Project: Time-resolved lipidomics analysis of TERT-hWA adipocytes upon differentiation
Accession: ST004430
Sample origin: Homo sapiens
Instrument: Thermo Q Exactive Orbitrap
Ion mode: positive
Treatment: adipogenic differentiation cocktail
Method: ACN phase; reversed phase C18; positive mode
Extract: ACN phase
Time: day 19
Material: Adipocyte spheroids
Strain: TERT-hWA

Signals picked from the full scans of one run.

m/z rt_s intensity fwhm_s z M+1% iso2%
708.8212 800 5.1e4 222 - - -
756.5910 802 7.3e4 13 - - -
604.7903 802 3.7e4 24 - - -
328.3215 805 4.1e4 91 - - -
281.1365 808 4.6e4 108 - - -
652.6730 810 1.5e5 16 1 50 -
799.6707 810 1.1e5 48 1 48 -
596.6102 810 9.8e4 16 - - -
624.6419 810 6.6e4 19 - - -
399.2506 810 4.1e4 105 - - -
257.1000 810 4.1e4 46 - - -
639.6606 813 6.4e4 13 - - -
633.4865 816 1.1e5 11 - - -
355.2809 816 4.2e4 19 - - -
271.2272 818 4.4e4 241 - - -
431.2385 818 4.4e4 116 - - -
752.5581 821 7.7e4 16 - - -
802.6338 821 4.6e4 13 - - -
400.8281 821 3.9e4 35 - - -
408.3112 821 3.7e4 13 - - -
586.5420 826 7.7e4 11 - - -
277.1424 826 3.9e4 27 - - -
409.2725 829 5.3e4 150 - - -
448.3508 829 3.8e4 21 - - -
407.2819 829 3.4e4 35 - - -
726.2877 832 1.8e5 13 1 70 55
572.8484 832 7.3e4 335 - - -
456.2307 832 5.3e4 461 - - -
541.4516 832 4.3e4 217 - - -
338.2693 834 3.7e4 19 - - -
283.1907 837 4.3e4 45 - - -
402.8252 837 3.8e4 43 - - -
284.1864 837 3.7e4 19 - - -
672.5274 837 3.7e4 21 - - -
420.2604 840 4.3e4 35 - - -
399.3087 840 3.9e4 37 - - -
685.5385 842 1.6e5 27 1 48 -
701.5123 842 5.9e4 19 - - -
708.6147 842 4.8e4 19 - - -
773.6562 842 3.9e4 19 - - -
